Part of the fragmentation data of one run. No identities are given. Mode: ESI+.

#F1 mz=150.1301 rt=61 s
DOMINANT, 50-100%: 134.0938, 135.1013. MAJOR, 15-50%: 107.0839, 116.9302, 117.0529, 120.0807, 121.0854, 122.0905, 132.9289, 136.1120, 137.1127. MINOR, 4-15%: 106.0649, 118.0627, 136.8979, 150.1288.

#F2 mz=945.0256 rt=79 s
DOMINANT, 50-100%: 158.9606, 294.0974, 713.7347, 784.6729, 810.6797, 835.8040, 906.3092, 912.7253. MAJOR, 15-50%: 830.7255.

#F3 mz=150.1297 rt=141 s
DOMINANT, 50-100%: 135.1015. MAJOR, 15-50%: 134.0967. MINOR, 4-15%: 107.0735, 108.0787, 115.0568, 120.0714, 120.0866, 122.0992, 134.9464. TRACE, 0-4%: 135.1453, 135.1662.

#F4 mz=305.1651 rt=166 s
DOMINANT, 50-100%: 116.9259, 120.0780, 124.0466, 131.0017, 156.8971, 176.1056, 198.9219, 201.1258, 226.9071, 227.8855, 246.9120, 249.9453, 263.9069, 270.9170. MAJOR, 15-50%: 111.0451, 214.8667, 219.8842, 231.9049, 258.7721, 262.9250.

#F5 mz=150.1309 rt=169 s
DOMINANT, 50-100%: 135.1015. MAJOR, 15-50%: 120.0807, 134.0954, 136.1051, 150.1278. MINOR, 4-15%: 105.0714, 106.0651, 107.0737, 116.9284, 118.0652, 118.9253, 118.9795, 121.0846, 122.0183, 138.1749. TRACE, 0-4%: 136.1564.

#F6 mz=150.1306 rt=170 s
DOMINANT, 50-100%: 134.0952, 135.1026. MAJOR, 15-50%: 120.0785, 136.1071. MINOR, 4-15%: 52.9703, 90.9785, 91.0544, 106.0629, 108.9060, 109.0681, 117.0552, 118.0607, 119.0141, 122.0973, 132.0815, 133.8807, 134.9421, 137.1075, 150.1278. TRACE, 0-4%: 135.8406, 137.9035.

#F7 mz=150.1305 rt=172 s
DOMINANT, 50-100%: 134.0958, 135.1016. MAJOR, 15-50%: 120.0817, 136.1040. MINOR, 4-15%: 90.9746, 91.0505, 94.0621, 94.0776, 104.0151, 104.0487, 105.0752, 106.0699, 107.0711, 107.0778, 108.8997, 116.9303, 117.0680, 118.0650, 119.9145, 121.0850, 122.0939, 133.0552, 137.0260, 138.9711. TRACE, 0-4%: 145.9423.

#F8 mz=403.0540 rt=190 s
DOMINANT, 50-100%: 226.9904, 228.9879. MAJOR, 15-50%: 148.0733, 227.9962, 229.9879. MINOR, 4-15%: 101.9429, 119.0465, 121.0635, 148.9459, 160.9210, 162.0920, 189.0518, 194.1120, 200.0011, 211.1285, 222.9373, 228.2280, 232.0260, 233.7359, 236.0693, 236.9906, 265.0979, 270.9987, 273.9093, 285.1286, 286.9395, 321.1355, 323.0143, 336.8554, 341.2235, 342.2352, 401.2552. TRACE, 0-4%: 226.0893, 290.1003, 394.8149.

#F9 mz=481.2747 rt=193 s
DOMINANT, 50-100%: 164.0672, 198.0783, 218.0637, 218.9295, 230.9546, 273.8968, 283.9644, 304.9331, 308.8764, 309.0898, 316.9169, 331.2219, 339.2090, 358.8501, 371.0848, 387.2872, 391.3160, 398.0256, 425.9021, 428.8933, 431.8867. MAJOR, 15-50%: 160.9795, 281.1676, 343.9281, 366.8605, 427.1187.

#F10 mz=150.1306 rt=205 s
DOMINANT, 50-100%: 134.0948, 135.1016. MAJOR, 15-50%: 136.1023, 150.1272. MINOR, 4-15%: 91.0525, 106.0651, 107.0695, 110.0909, 120.0784, 132.0768, 134.8773, 136.0609, 138.0951.

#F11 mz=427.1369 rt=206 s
DOMINANT, 50-100%: 147.0842, 170.9595, 179.9133, 181.9103, 189.1177, 207.0824, 246.0684, 252.9656, 276.1043, 283.1362, 294.9203, 355.9600, 397.0857, 413.1007, 414.0859, 425.1584. MAJOR, 15-50%: 107.0448, 173.0842, 177.0472, 195.0867, 228.0028, 228.9925, 236.9296, 237.8802, 252.0074, 252.2982, 254.0088, 267.1175, 295.1220, 306.9761, 323.2149, 333.1838, 370.0461, 383.0597, 390.9062, 412.1038.

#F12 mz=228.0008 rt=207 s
DOMINANT, 50-100%: 146.0697, 147.0766. MINOR, 4-15%: 94.0678, 101.9469, 105.0670, 108.9952, 119.0595, 123.0158, 130.0603, 134.9419, 145.9951, 148.0814, 225.9920. TRACE, 0-4%: 48.0115, 93.9656, 97.9757, 100.9288, 100.9548, 105.0507, 106.0546, 116.8420, 116.9646, 118.9629, 128.9641, 128.9799, 131.0791, 135.0783, 138.0716, 147.0527, 154.1199, 162.9039, 167.0423, 173.9702, 188.0598, 190.8484, 211.9332.

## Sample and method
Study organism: Scleractinia
Instrument: maXis
Preparation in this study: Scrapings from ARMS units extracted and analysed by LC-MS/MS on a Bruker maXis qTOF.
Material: ARMS unit scrapings
Setting: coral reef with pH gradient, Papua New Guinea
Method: maXis qTOF LC-MS
Data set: Papua New Guinea pH gradient ARMS
Tags: marine, coral, ARMS
